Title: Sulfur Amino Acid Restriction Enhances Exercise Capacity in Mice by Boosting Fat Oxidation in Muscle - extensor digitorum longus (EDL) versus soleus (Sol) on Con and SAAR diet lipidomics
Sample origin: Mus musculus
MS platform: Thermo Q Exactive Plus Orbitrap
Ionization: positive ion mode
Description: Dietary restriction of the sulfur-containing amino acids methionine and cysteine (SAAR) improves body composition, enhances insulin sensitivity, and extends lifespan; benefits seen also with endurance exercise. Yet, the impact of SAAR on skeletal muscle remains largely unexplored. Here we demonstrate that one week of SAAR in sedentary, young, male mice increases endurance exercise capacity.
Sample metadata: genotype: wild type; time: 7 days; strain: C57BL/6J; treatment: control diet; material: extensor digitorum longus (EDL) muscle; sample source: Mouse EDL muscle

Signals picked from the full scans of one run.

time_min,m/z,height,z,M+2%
10.54,351.250,2.8e5,-,-
10.57,383.243,9.9e5,1,-
10.57,772.615,9.7e5,1,10
10.57,365.232,6.6e5,1,-
10.57,407.279,6.4e5,1,-
10.57,540.499,4.4e5,1,-
10.57,448.415,2.4e5,-,-
10.57,306.277,2.1e5,-,-
10.59,709.681,8.4e5,1,11
10.59,405.225,7.2e5,1,-
10.59,820.521,4.8e5,1,26
10.59,334.310,3.8e5,-,-
10.59,259.169,2.7e5,-,-
10.59,688.500,2.6e5,1,-
10.59,523.473,2.4e5,1,-
10.59,409.404,2.1e5,-,-
10.59,424.238,2.0e5,-,-
10.61,779.471,5.4e5,1,-
10.61,341.160,3.6e5,-,-
10.61,327.229,2.4e5,-,-
10.64,692.299,4.6e5,1,-
10.64,396.326,3.1e5,-,-
10.66,473.282,1.3e6,1,-
10.66,828.756,9.9e5,1,17
10.66,560.387,6.9e5,1,-
10.66,546.371,6.4e5,1,-
10.66,816.755,4.2e5,1,-
10.66,477.467,3.9e5,1,-
10.66,574.403,3.0e5,1,-
10.66,590.398,2.9e5,1,-
10.66,313.216,2.7e5,-,-
10.66,352.191,2.5e5,-,-
10.66,787.703,2.1e5,-,-
10.68,395.388,1.3e6,1,-
10.68,728.588,1.1e6,1,9
10.68,752.636,3.0e5,-,-
10.68,572.387,2.6e5,-,-
10.71,701.205,6.6e5,1,62
10.71,500.431,5.4e5,1,-
10.71,723.187,2.1e5,-,-
10.73,411.383,2.9e5,-,-
10.75,298.310,4.3e5,-,-
10.80,341.305,1.5e6,1,-
10.80,359.315,1.4e6,1,-
10.80,982.626,5.0e5,1,27
10.80,800.495,2.6e5,1,-
10.80,317.284,2.3e5,-,-
10.80,349.211,2.2e5,-,-
10.82,561.419,1.1e6,1,-
10.82,684.563,1.0e6,1,-
10.82,363.253,9.2e5,1,-
10.82,674.288,6.8e5,1,-
10.82,346.310,4.7e5,-,-
10.82,615.345,4.5e5,1,-
10.82,575.435,3.2e5,-,-
10.82,462.358,3.2e5,-,-
10.82,293.284,3.1e5,-,-
10.82,996.605,2.6e5,1,-
10.82,493.462,2.3e5,-,-
10.82,774.566,2.1e5,-,-
10.82,545.455,2.0e5,-,-
10.85,812.542,1.4e6,1,-
10.85,496.296,1.4e6,1,-
10.85,547.403,1.2e6,1,-
10.85,385.235,6.6e5,1,-
10.85,519.372,5.4e5,1,-
10.85,751.632,5.3e5,-,-
10.85,363.326,5.2e5,-,-
10.85,570.383,5.1e5,1,-
10.85,255.211,4.7e5,-,-
10.85,591.429,4.0e5,1,-
10.85,556.367,3.7e5,-,-
10.85,321.240,3.5e5,-,-
10.85,365.105,3.2e5,-,-
10.85,349.271,3.0e5,-,-
10.85,714.280,3.0e5,-,-
10.85,417.298,2.8e5,-,-
10.85,407.294,2.7e5,-,-
10.85,658.293,2.6e5,-,-
10.85,395.315,2.3e5,-,-
10.85,532.367,2.0e5,-,-
10.87,423.214,7.7e5,1,-
10.87,423.324,7.6e5,1,-
10.87,468.229,6.0e5,1,-
10.87,360.324,6.0e5,1,-
10.87,397.308,5.4e5,1,-
10.87,421.292,4.8e5,-,-
10.87,301.211,4.3e5,-,-
10.87,395.292,3.9e5,-,-
10.87,293.208,3.7e5,-,-
10.87,365.266,3.2e5,-,-
10.87,563.398,2.8e5,-,-
10.87,266.173,2.6e5,-,-
10.87,456.347,2.4e5,-,-
10.87,418.223,2.3e5,-,-
10.87,794.156,2.2e5,-,-
10.87,433.293,2.1e5,-,-
10.87,721.586,2.1e5,-,-
10.87,698.287,2.1e5,-,-
10.87,739.596,2.0e5,1,-
10.89,375.325,1.2e6,1,-
10.89,416.337,6.4e5,-,-
10.89,613.366,4.7e5,1,-
10.89,339.326,4.4e5,1,-
10.89,311.234,4.2e5,-,-
10.89,363.157,4.0e5,-,-
10.89,405.334,3.5e5,-,-
10.89,393.297,3.5e5,-,-
10.89,399.323,3.0e5,-,-
10.89,471.214,3.0e5,-,-
10.89,407.314,3.0e5,-,-
10.89,455.352,2.7e5,-,-
10.89,705.639,2.6e5,-,-
10.89,329.284,2.6e5,-,-
10.89,378.345,2.2e5,-,-
10.92,860.542,1.8e6,1,10
10.92,315.232,1.2e6,1,-
10.92,443.221,9.4e5,1,34
10.92,483.272,6.1e5,-,-
10.92,406.310,5.8e5,-,-
10.92,365.302,4.8e5,-,-
10.92,475.413,3.5e5,-,-
10.92,379.357,2.7e5,-,-
10.92,457.368,2.5e5,-,-
10.92,522.489,2.5e5,-,-
10.92,608.562,2.3e5,-,-
10.92,980.610,2.3e5,1,-
10.92,435.308,2.0e5,-,-
10.94,964.615,1.4e6,1,-
10.94,969.571,5.6e5,1,30
10.94,816.576,3.6e5,1,-
10.94,844.547,2.4e5,-,-
10.96,640.536,1.0e6,1,-
10.96,457.287,6.8e5,1,-
10.96,526.484,5.5e5,1,-
10.96,273.258,3.4e5,-,-
10.96,305.248,3.0e5,-,-
10.96,402.321,2.8e5,-,-
10.96,440.446,2.6e5,-,-
10.96,544.392,2.4e5,-,-
10.96,530.377,2.3e5,-,-
10.99,822.565,9.5e5,1,16
10.99,423.420,7.7e5,1,-
10.99,375.181,6.6e5,1,-
10.99,592.567,2.0e5,-,-
11.03,798.565,2.3e5,1,-
11.06,820.549,8.1e5,1,-
11.06,580.434,2.6e5,-,-
11.08,407.388,8.4e5,1,-
11.08,312.326,4.0e5,-,-
11.08,772.549,3.8e5,1,-
11.08,452.446,2.7e5,-,-
11.08,528.499,2.2e5,1,-
11.08,424.415,2.0e5,-,-
11.10,814.560,1.4e6,1,-
11.10,616.449,1.0e6,1,-
11.10,602.434,7.8e5,1,-
11.10,810.492,5.0e5,1,30
11.10,510.489,4.4e5,-,-
11.10,646.461,3.5e5,1,-
11.10,630.466,3.1e5,1,-
11.10,329.248,3.0e5,-,-
11.10,430.353,2.5e5,-,-
11.10,551.327,2.1e5,-,-
11.13,596.510,9.0e5,1,-
11.13,377.341,8.7e5,-,-
11.13,628.450,4.8e5,1,-
11.13,474.431,3.0e5,1,-
11.13,421.440,2.5e5,-,-
11.13,341.284,2.4e5,-,-
11.15,386.380,1.1e6,1,-
11.15,537.879,1.0e6,1,-
11.15,841.580,3.5e5,-,-
11.15,593.943,3.1e5,-,-
11.15,468.383,2.5e5,-,-
11.15,385.383,2.4e5,-,-
11.15,376.319,2.1e5,-,-
11.17,597.937,7.8e5,1,-
11.17,319.299,6.4e5,1,-
11.17,358.308,5.7e5,-,-
11.17,331.299,4.1e5,-,-
11.17,505.462,3.4e5,1,-
11.17,476.446,2.5e5,1,-
11.17,533.885,2.2e5,-,-
11.20,571.355,1.4e6,1,8
11.22,796.513,6.5e5,1,-
11.22,353.341,5.0e5,-,-
11.22,437.446,2.9e5,-,-
11.22,402.337,2.4e5,-,-
11.25,670.460,3.4e5,-,-
11.25,534.525,2.3e5,-,-
11.27,435.420,1.5e6,1,-
11.27,644.444,4.3e5,-,-
11.27,508.509,2.5e5,-,-
11.27,522.525,2.0e5,-,-
11.27,796.549,2.0e5,1,-
11.29,552.484,7.9e5,1,-
11.29,778.502,2.2e5,1,-
11.32,489.428,5.1e5,1,-
11.32,409.404,3.7e5,1,-
11.34,459.431,1.5e6,1,-
11.34,536.540,9.6e5,1,-
11.34,510.525,9.5e5,1,-
11.34,524.540,7.2e5,1,-
11.34,482.493,6.0e5,1,-
11.34,382.308,5.8e5,-,-
11.34,467.446,3.9e5,1,-
11.34,405.384,3.5e5,1,-
11.34,324.326,2.3e5,-,-
11.36,459.418,7.8e5,1,-
11.36,461.446,5.0e5,1,-
11.36,566.551,3.2e5,1,-
11.39,580.567,7.7e5,1,-
11.39,658.460,3.9e5,1,-
11.39,884.544,3.4e5,1,-
11.39,606.582,2.9e5,1,-
11.41,298.310,1.1e6,1,-
11.41,524.504,1.1e6,1,-
11.41,507.477,9.6e5,1,-
11.41,594.582,8.4e5,1,-
11.41,822.529,3.6e5,1,-
11.41,608.598,3.6e5,1,-
11.41,453.467,2.0e5,-,-
11.43,514.462,3.3e5,1,-
11.43,326.342,2.6e5,-,-
11.43,372.326,2.2e5,-,-
11.46,480.368,3.3e5,-,-
11.46,444.368,3.3e5,-,-
11.46,481.416,2.9e5,1,-
11.46,980.610,2.4e5,1,-
11.48,798.588,1.9e6,1,15
11.48,492.405,1.6e6,1,-
11.48,450.358,1.1e6,1,-
11.48,408.326,9.4e5,1,-
11.48,429.240,4.1e5,1,-
11.48,495.431,3.1e5,1,-
11.48,261.148,2.7e5,-,-
11.48,400.342,2.2e5,-,-
11.48,449.337,2.2e5,-,-
11.48,391.037,2.0e5,-,-
11.50,508.457,5.7e5,1,-
11.50,336.312,2.2e5,-,-
11.53,783.575,3.1e5,1,-
11.53,357.300,2.7e5,-,-
11.55,470.420,8.3e5,1,-
11.55,393.297,5.6e5,1,-
11.55,343.299,4.3e5,-,-
11.55,950.636,3.7e5,1,-
11.55,259.190,3.0e5,-,-
11.57,780.518,3.7e5,1,-
11.57,416.373,3.3e5,-,-
11.57,444.405,3.1e5,-,-
11.57,378.230,2.7e5,-,-
11.57,748.549,2.5e5,1,-
11.57,458.420,2.1e5,-,-
11.62,374.326,2.8e5,-,-
11.67,312.326,1.6e6,1,-
11.67,808.549,4.7e5,1,-
11.67,464.431,4.3e5,-,-
11.67,582.546,3.5e5,-,-
11.67,320.176,3.5e5,-,-
11.67,360.168,2.8e5,-,-
11.67,437.291,2.5e5,-,-
11.69,814.560,6.8e5,1,-
11.69,658.293,2.1e5,-,-
11.72,802.736,9.5e5,-,-
11.72,818.591,4.3e5,1,-
11.72,519.514,2.9e5,1,-
11.74,575.305,5.2e5,1,29
11.74,662.410,2.7e5,-,-
11.74,774.565,2.4e5,-,-
11.74,648.395,2.4e5,1,-
11.74,880.511,2.3e5,-,-
11.77,381.315,2.6e5,1,-
11.77,386.342,2.3e5,-,-
11.81,838.559,1.4e6,1,-
11.81,542.478,4.4e5,1,-
11.81,385.346,2.7e5,-,-
11.84,874.568,4.7e5,1,-
11.84,463.368,4.5e5,-,-
11.84,552.535,3.7e5,1,-
11.84,489.384,2.7e5,-,-
11.84,453.430,2.5e5,-,-
11.86,390.279,1.9e6,-,-
11.86,303.304,5.2e5,-,-
11.86,477.384,4.7e5,-,-
11.86,379.321,4.3e5,-,-
11.86,345.315,4.0e5,-,-
11.86,672.403,2.4e5,-,-
11.86,494.566,2.1e5,-,-
11.88,437.446,1.6e6,1,-
11.88,383.399,1.2e6,1,-
11.88,374.342,6.5e5,1,-
11.88,268.263,3.3e5,-,-
11.88,254.248,2.4e5,-,-
11.88,875.214,2.4e5,1,-
11.88,442.326,2.0e5,-,-
11.91,473.318,2.9e5,1,-
11.91,560.423,2.3e5,-,-
11.95,750.601,5.5e5,1,-
11.95,254.018,2.6e5,-,-
11.95,614.598,2.3e5,-,-
11.95,562.402,2.1e5,-,-
11.98,479.244,9.7e5,1,-
11.98,642.630,7.7e5,1,-
11.98,252.021,4.9e5,-,-
11.98,489.313,3.6e5,-,-
11.98,484.378,3.1e5,-,-
11.98,469.119,3.0e5,-,-
11.98,658.293,2.2e5,-,-
11.98,564.535,2.0e5,-,-
12.00,376.297,1.2e6,1,-
12.00,444.368,6.8e5,-,-
12.00,882.529,6.3e5,1,-
12.00,367.357,4.9e5,1,-
12.00,512.301,3.7e5,1,-
12.00,445.329,3.1e5,-,-
12.00,332.157,3.0e5,-,-
12.00,360.104,2.5e5,-,-
12.00,377.215,2.3e5,-,-
12.00,698.286,2.1e5,-,-
12.00,490.316,2.1e5,-,-
12.00,423.346,2.1e5,-,-
12.00,403.357,2.0e5,-,-
12.02,969.571,1.8e6,1,20
12.02,423.214,1.5e6,1,-
12.02,702.508,1.4e6,1,12
12.02,553.263,1.4e6,1,-
12.02,866.591,1.1e6,1,12
12.02,950.636,8.9e5,1,23
12.02,449.324,7.1e5,1,-
12.02,531.281,6.5e5,1,-
12.02,407.313,5.5e5,1,-
12.02,381.373,5.0e5,1,-
12.02,439.357,4.9e5,-,-
12.02,517.460,4.7e5,-,-
12.02,355.299,4.2e5,1,-
12.02,526.317,3.8e5,1,-
12.02,548.308,3.5e5,-,-
12.02,904.511,3.2e5,1,-
12.02,848.580,3.1e5,-,-
12.02,381.167,3.0e5,-,-
12.02,418.222,3.0e5,-,-
12.02,630.386,2.8e5,-,-
12.02,605.512,2.6e5,-,-
12.02,467.350,2.6e5,-,-
12.02,451.339,2.6e5,-,-
12.02,304.261,2.5e5,-,-
12.02,517.256,2.4e5,-,-
12.02,404.316,2.3e5,-,-
12.02,415.357,2.2e5,-,-
12.02,389.340,2.1e5,-,-
12.02,820.548,2.0e5,-,-
12.05,704.635,1.7e6,1,-
12.05,418.259,1.3e6,1,-
12.05,478.317,1.2e6,1,-
12.05,483.272,1.0e6,1,16
12.05,724.489,1.0e6,1,-
12.05,393.297,8.2e5,1,26
12.05,421.329,8.2e5,1,19
12.05,707.606,7.5e5,1,-
12.05,357.315,7.5e5,1,-
12.05,363.156,7.3e5,-,-
12.05,463.355,7.3e5,1,-
12.05,329.243,7.2e5,1,-
12.05,726.507,6.5e5,1,-
12.05,888.573,6.2e5,1,-
12.05,359.331,6.2e5,-,-
12.05,717.614,6.0e5,1,-
12.05,739.575,5.8e5,1,-
12.05,471.214,5.7e5,1,-
12.05,513.271,5.7e5,-,-
12.05,675.544,5.7e5,1,-
12.05,842.591,5.6e5,1,-
12.05,363.287,4.8e5,-,-
12.05,332.292,4.5e5,-,-
12.05,447.382,4.5e5,-,-
12.05,751.632,4.3e5,1,-
12.05,955.592,4.3e5,1,-
12.05,748.489,4.3e5,-,-
12.05,343.299,4.1e5,-,-
12.05,864.575,4.0e5,1,-
12.05,467.205,3.8e5,-,-
12.05,451.355,3.5e5,-,-
12.05,697.527,3.4e5,-,-
12.05,433.293,3.3e5,-,-
12.05,358.308,3.2e5,-,-
12.05,463.137,3.2e5,-,-
12.05,553.390,3.1e5,-,-
12.05,721.586,3.0e5,-,-
12.05,506.361,3.0e5,-,-
12.05,533.885,2.9e5,-,-
12.05,844.547,2.8e5,-,-
12.05,427.357,2.8e5,-,-
12.05,449.338,2.6e5,-,-
12.05,397.308,2.6e5,-,-
12.05,399.347,2.6e5,-,-
12.05,587.501,2.4e5,-,-
12.05,860.542,2.4e5,-,-
12.05,739.596,2.3e5,1,-
